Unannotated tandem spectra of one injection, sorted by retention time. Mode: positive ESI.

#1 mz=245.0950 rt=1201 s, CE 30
**LARGE (>15%)** 118.9545, 161.0011
**SMALL (<15%)** 80.9485, 174.9805, 104.9927, 203.0482, 227.1827, 97.0353, 156.9700, 141.9704, 215.0118, 188.9595, 144.9694, 134.9486

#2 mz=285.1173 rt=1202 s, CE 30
**LARGE (>15%)** 158.9765, 116.9664, 159.0128, 243.1066, 201.0231, 243.0698, 201.0597, 241.0911, 199.0441, 140.9660
**SMALL (<15%)** 156.9973, 197.0288, 183.0129, 97.0334

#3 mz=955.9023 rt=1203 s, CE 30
**LARGE (>15%)** 955.9017
**SMALL (<15%)** 97.0378, 71.0862, 412.4926

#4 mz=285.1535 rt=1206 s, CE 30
**LARGE (>15%)** 158.9766, 116.9664, 159.0128, 201.0233, 201.0596, 243.1068, 243.0701, 241.0907, 156.9973
**SMALL (<15%)** 199.0444, 140.9659, 197.0281, 71.8888, 142.9817

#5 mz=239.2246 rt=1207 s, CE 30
**LARGE (>15%)** 102.1281
**SMALL (<15%)** 105.0337, 163.0748, 59.0499, 89.0602, 60.0815, 97.0368, 133.0860

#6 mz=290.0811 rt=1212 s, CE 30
**LARGE (>15%)** 205.9874, 187.9768, 248.0343, 246.0186
**SMALL (<15%)** 198.2213, 97.0373, 145.9667, 224.2367, 206.0080, 88.1120, 228.0074, 198.2044

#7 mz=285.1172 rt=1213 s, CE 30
**LARGE (>15%)** 158.9765, 116.9663, 159.0126, 243.0694, 201.0234, 241.0904, 243.1067, 201.0597, 156.9970, 199.0442, 140.9657
**SMALL (<15%)** 97.0372, 197.0286, 183.0130

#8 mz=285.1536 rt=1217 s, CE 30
**LARGE (>15%)** 158.9765, 116.9663, 159.0127, 201.0230, 243.1064, 241.0907, 243.0696, 201.0595, 199.0441, 140.9659
**SMALL (<15%)** 156.9972, 197.0282, 71.8932, 183.0128

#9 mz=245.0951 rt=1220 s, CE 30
**LARGE (>15%)** 118.9545, 161.0008
**SMALL (<15%)** 174.9803, 80.9484, 104.9927, 203.0482, 227.1835, 156.9699, 97.0380, 170.9485, 188.9597, 141.9705, 134.9498

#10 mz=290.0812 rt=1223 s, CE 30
**LARGE (>15%)** 205.9874, 187.9767, 246.0185, 248.0338
**SMALL (<15%)** 145.9664, 272.2574, 198.2208, 97.0376, 169.9663, 230.0230, 228.0086, 239.9709, 127.9570, 139.1833

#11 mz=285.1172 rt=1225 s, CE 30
**LARGE (>15%)** 158.9766, 116.9664, 159.0128, 243.1064, 201.0231, 243.0697, 201.0599, 241.0909, 140.9659, 199.0440, 156.9973
**SMALL (<15%)** 97.0379, 197.0283, 183.0130

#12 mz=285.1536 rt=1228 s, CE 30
**LARGE (>15%)** 158.9765, 116.9663, 159.0128, 201.0233, 243.1065, 201.0598, 243.0699, 241.0909, 199.0441, 156.9972, 140.9661
**SMALL (<15%)** 197.0287, 142.9822, 98.9560

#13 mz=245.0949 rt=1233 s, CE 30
**LARGE (>15%)** 118.9545, 161.0012
**SMALL (<15%)** 80.9483, 174.9806, 104.9924, 227.1830, 203.0470, 215.0113, 170.9487, 134.9490, 188.9609, 97.0386

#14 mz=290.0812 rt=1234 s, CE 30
**LARGE (>15%)** 205.9874, 187.9768, 248.0343, 246.0193
**SMALL (<15%)** 198.2219, 145.9664, 163.9770, 230.0227, 272.2567, 97.0348, 241.9744, 275.8090, 128.1010

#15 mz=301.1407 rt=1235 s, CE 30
**LARGE (>15%)** 301.1395
**SMALL (<15%)** 276.9095, 97.0387, 70.0001, 88.1125, 136.9550, 88.8942

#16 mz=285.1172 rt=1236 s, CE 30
**LARGE (>15%)** 158.9765, 116.9663, 159.0128, 243.0699, 201.0231, 243.1067, 201.0596, 241.0910, 199.0442
**SMALL (<15%)** 156.9971, 140.9659, 197.0272, 142.9820, 98.9559

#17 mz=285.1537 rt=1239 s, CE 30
**LARGE (>15%)** 158.9765, 116.9663, 159.0129, 243.1066, 243.0699, 201.0234, 201.0596, 241.0905, 156.9972, 199.0445, 140.9660
**SMALL (<15%)** 197.0293, 183.0132, 225.0602

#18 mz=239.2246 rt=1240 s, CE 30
**LARGE (>15%)** 102.1281
**SMALL (<15%)** 163.0752, 105.0338, 89.0602, 59.0499, 154.9647, 60.0815, 133.0859

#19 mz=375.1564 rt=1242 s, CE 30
**LARGE (>15%)** 375.1547, 97.0397, 97.0330
**SMALL (<15%)** 88.1127, 349.1783, 319.7711, 124.0668

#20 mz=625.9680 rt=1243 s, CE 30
**LARGE (>15%)** 97.0375, 483.0733, 88.1122, 526.6387, 388.1608, 544.4080

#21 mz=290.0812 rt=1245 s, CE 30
**LARGE (>15%)** 205.9875, 187.9767, 246.0191, 248.0337
**SMALL (<15%)** 198.2216, 145.9662, 97.0387, 272.2586, 163.9775, 169.9665, 186.2226, 230.0226, 107.9423, 72.9948

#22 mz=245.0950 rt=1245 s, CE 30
**LARGE (>15%)** 118.9545, 161.0009
**SMALL (<15%)** 174.9804, 80.9484, 104.9926, 203.0479, 227.1836, 97.0371, 160.9644

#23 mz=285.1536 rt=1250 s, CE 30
**LARGE (>15%)** 158.9765, 116.9663, 159.0128, 243.1067, 201.0232, 241.0907, 243.0700, 201.0595, 199.0443
**SMALL (<15%)** 140.9660, 156.9971, 197.0285, 183.0131, 142.9813

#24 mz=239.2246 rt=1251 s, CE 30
**LARGE (>15%)** 102.1281
**SMALL (<15%)** 163.0753, 105.0337, 59.0499, 89.0603, 60.0815, 154.9646

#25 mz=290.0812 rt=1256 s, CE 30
**LARGE (>15%)** 205.9874, 187.9767, 248.0341, 246.0180
**SMALL (<15%)** 73.0487, 198.2212, 145.9664, 163.9766, 230.0232, 169.9659, 97.0361, 228.0072, 84.1157

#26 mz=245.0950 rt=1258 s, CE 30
**LARGE (>15%)** 118.9545, 161.0008
**SMALL (<15%)** 80.9485, 174.9805, 104.9926, 203.0480, 227.1835, 141.9703, 215.0108, 188.9595, 134.9492

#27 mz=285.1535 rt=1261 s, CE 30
**LARGE (>15%)** 158.9765, 116.9663, 159.0127, 243.1064, 243.0699, 201.0232, 201.0597, 241.0905, 199.0440, 156.9970, 140.9661
**SMALL (<15%)** 197.0288, 142.9817, 185.0289

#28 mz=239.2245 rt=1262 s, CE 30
**LARGE (>15%)** 102.1280
**SMALL (<15%)** 163.0751, 105.0339, 59.0499, 89.0601, 133.0858

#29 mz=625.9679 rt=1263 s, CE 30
**LARGE (>15%)** 97.0385, 541.3340, 442.2776, 297.3694, 519.3306, 68.9114, 75.8919, 63.9513

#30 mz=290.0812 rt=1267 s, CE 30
**LARGE (>15%)** 205.9874, 187.9766, 248.0347
**SMALL (<15%)** 246.0176, 198.2217, 145.9664, 169.9657, 73.0511, 73.0477, 230.0238, 97.0371, 272.2585, 172.9896, 228.0087

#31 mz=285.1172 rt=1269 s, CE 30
**LARGE (>15%)** 158.9766, 116.9663, 159.0128, 201.0230, 243.1068, 243.0699, 241.0909, 201.0600, 199.0441, 156.9971, 140.9659
**SMALL (<15%)** 197.0282, 142.9818, 185.0284

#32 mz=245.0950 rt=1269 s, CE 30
**LARGE (>15%)** 118.9545, 161.0009
**SMALL (<15%)** 174.9803, 80.9484, 104.9927, 227.1835, 203.0480, 134.9492, 97.0345, 141.9707, 245.0977, 215.0111, 97.0399

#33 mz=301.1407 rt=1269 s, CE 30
**LARGE (>15%)** 301.1395
**SMALL (<15%)** 97.0369, 276.9069, 194.7964, 202.9831, 243.7794, 89.0286, 113.0604, 192.9452

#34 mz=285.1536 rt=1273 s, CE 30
**LARGE (>15%)** 158.9766, 116.9664, 159.0128, 201.0232, 243.0701, 243.1066, 241.0905, 201.0596, 156.9974, 199.0443, 140.9661
**SMALL (<15%)** 197.0285, 142.9817, 183.0127

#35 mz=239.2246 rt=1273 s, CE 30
**LARGE (>15%)** 102.1281
**SMALL (<15%)** 163.0751, 105.0337, 89.0602, 59.0499, 154.9647, 133.0857

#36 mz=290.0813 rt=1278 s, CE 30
**LARGE (>15%)** 205.9875, 187.9766, 248.0343, 246.0186
**SMALL (<15%)** 198.2221, 145.9668, 97.0355, 228.0074, 163.9762, 169.9654, 216.0064, 172.9906, 160.8173

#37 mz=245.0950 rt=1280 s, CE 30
**LARGE (>15%)** 118.9545, 161.0010
**SMALL (<15%)** 80.9485, 174.9805, 104.9927, 203.0478, 227.1831, 141.9703, 188.9601, 134.9498, 97.0360, 215.0111, 245.0987, 156.9694

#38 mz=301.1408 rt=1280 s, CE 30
**LARGE (>15%)** 301.1397
**SMALL (<15%)** 97.0380

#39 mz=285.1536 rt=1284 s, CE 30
**LARGE (>15%)** 158.9765, 116.9664, 159.0127, 243.1066, 241.0906, 201.0231, 243.0696, 201.0596, 199.0441, 140.9657, 156.9976
**SMALL (<15%)** 197.0281, 225.0599, 142.9818

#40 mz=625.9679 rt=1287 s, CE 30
**LARGE (>15%)** 97.0392, 98.1328, 397.3936, 97.0336, 391.8425, 416.1079, 298.9864, 135.0195, 428.4763, 88.1125, 72.1027, 176.8763, 108.1320

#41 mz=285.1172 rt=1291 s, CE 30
**LARGE (>15%)** 158.9765, 116.9663, 159.0128, 201.0233, 243.1067, 243.0699, 201.0595, 241.0908, 199.0444, 156.9971
**SMALL (<15%)** 140.9660, 197.0283, 73.0516, 183.0129

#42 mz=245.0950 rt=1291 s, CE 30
**LARGE (>15%)** 118.9545, 161.0010, 80.9485
**SMALL (<15%)** 174.9803, 104.9926, 227.1822, 203.0477, 215.0119, 141.9703, 245.0977, 134.9496, 156.9702, 97.0377, 188.9599

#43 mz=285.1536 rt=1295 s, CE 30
**LARGE (>15%)** 158.9765, 116.9663, 159.0128, 201.0232, 243.0701, 243.1066, 201.0596, 241.0908, 156.9972, 199.0443, 140.9659
**SMALL (<15%)** 197.0285, 185.0284, 183.0129

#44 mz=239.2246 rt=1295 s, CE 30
**LARGE (>15%)** 102.1280
**SMALL (<15%)** 163.0751, 105.0338, 59.0499, 89.0601, 154.9647, 60.0814

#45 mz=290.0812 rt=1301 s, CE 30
**LARGE (>15%)** 205.9875, 187.9767, 248.0339, 246.0176
**SMALL (<15%)** 198.2211, 145.9665, 272.2573, 230.0225, 97.0389, 186.2215, 169.9665, 119.1606, 228.0069, 97.0336

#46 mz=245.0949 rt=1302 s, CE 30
**LARGE (>15%)** 118.9545, 161.0012
**SMALL (<15%)** 80.9485, 174.9803, 104.9924, 227.1830, 141.9703, 97.0361, 203.0479, 156.9697, 245.0986

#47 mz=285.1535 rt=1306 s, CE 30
**LARGE (>15%)** 158.9765, 116.9663, 159.0128, 243.1066, 243.0704, 201.0234, 201.0597, 241.0908, 199.0442, 140.9661, 156.9974
**SMALL (<15%)** 197.0283, 142.9817, 183.0132

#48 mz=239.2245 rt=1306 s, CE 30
**LARGE (>15%)** 102.1280
**SMALL (<15%)** 163.0752, 105.0337, 89.0602, 59.0500, 154.9643, 133.0859

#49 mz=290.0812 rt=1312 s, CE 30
**LARGE (>15%)** 205.9874, 187.9767, 248.0349, 246.0194
**SMALL (<15%)** 71.9867, 97.0361, 230.0239, 272.2566, 71.9912, 198.2217, 163.9763, 145.9665, 169.9659, 129.1585

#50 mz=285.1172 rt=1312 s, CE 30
**LARGE (>15%)** 158.9766, 116.9664, 159.0128, 243.0699, 201.0233, 243.1068, 201.0598, 241.0904, 156.9973, 199.0441
**SMALL (<15%)** 140.9660, 197.0278, 142.9816, 183.0128

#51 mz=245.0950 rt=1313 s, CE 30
**LARGE (>15%)** 118.9545, 161.0010, 80.9484
**SMALL (<15%)** 174.9802, 104.9924, 227.1832, 141.9707, 97.0367, 245.0986, 188.9599, 203.0485, 156.9692, 215.0114

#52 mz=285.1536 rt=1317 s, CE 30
**LARGE (>15%)** 158.9765, 116.9663, 159.0128, 243.0699, 201.0233, 241.0907, 243.1063, 201.0595, 199.0437, 156.9974
**SMALL (<15%)** 140.9659, 197.0280, 73.0534, 183.0123

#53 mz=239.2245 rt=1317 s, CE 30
**LARGE (>15%)** 102.1280
**SMALL (<15%)** 163.0751, 105.0337, 89.0601, 59.0499, 60.0816, 154.9645

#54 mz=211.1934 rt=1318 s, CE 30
**LARGE (>15%)** 88.1126
**SMALL (<15%)** 102.1281, 149.0594, 105.0335

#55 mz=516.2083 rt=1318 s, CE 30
**LARGE (>15%)** 102.1280, 88.1127, 97.0349, 401.2150, 486.0756, 418.4570, 283.0855, 149.8290, 145.8614, 251.2046

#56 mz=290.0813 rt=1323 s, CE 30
**LARGE (>15%)** 205.9873, 187.9768, 246.0185, 248.0339
**SMALL (<15%)** 198.2212, 272.2585, 163.9769, 145.9660, 224.2366, 169.9668, 228.0067, 86.0024

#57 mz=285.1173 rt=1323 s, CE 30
**LARGE (>15%)** 158.9765, 116.9663, 159.0128, 243.0700, 201.0234, 243.1067, 201.0598, 241.0909, 199.0446
**SMALL (<15%)** 156.9971, 140.9658, 197.0287, 142.9815, 97.0357

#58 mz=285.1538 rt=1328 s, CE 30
**LARGE (>15%)** 158.9765, 116.9664, 159.0128, 201.0231, 243.1069, 243.0698, 201.0594, 241.0902, 140.9654, 156.9970, 199.0438
**SMALL (<15%)** 197.0290, 97.0381, 142.9816

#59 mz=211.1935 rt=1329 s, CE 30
**LARGE (>15%)** 88.1125
**SMALL (<15%)** 149.0595, 102.1278, 105.0338

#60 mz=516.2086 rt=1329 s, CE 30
**LARGE (>15%)** 71.9722, 71.9766, 97.0389, 102.1278, 195.0750, 442.3743, 97.0338, 254.8297, 133.9282

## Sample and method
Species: Mus musculus
MS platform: Thermo Q Exactive Plus Orbitrap
Study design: Mouse N2A cells lacking Piezo1 were transfected with an empty tdTomato vector (mock), TMEM120A or TMEM120B. Lipid profiles were compared to test whether TMEM120A changes cellular lipid content, which could explain its inhibition of PIEZO2 channels.
Material: Neuro2A cells
Strain: N2A Piezo1 knockout cell line
Method: positive ionization, reversed phase lipidomics
Time: 48 hours after transfection
Sample: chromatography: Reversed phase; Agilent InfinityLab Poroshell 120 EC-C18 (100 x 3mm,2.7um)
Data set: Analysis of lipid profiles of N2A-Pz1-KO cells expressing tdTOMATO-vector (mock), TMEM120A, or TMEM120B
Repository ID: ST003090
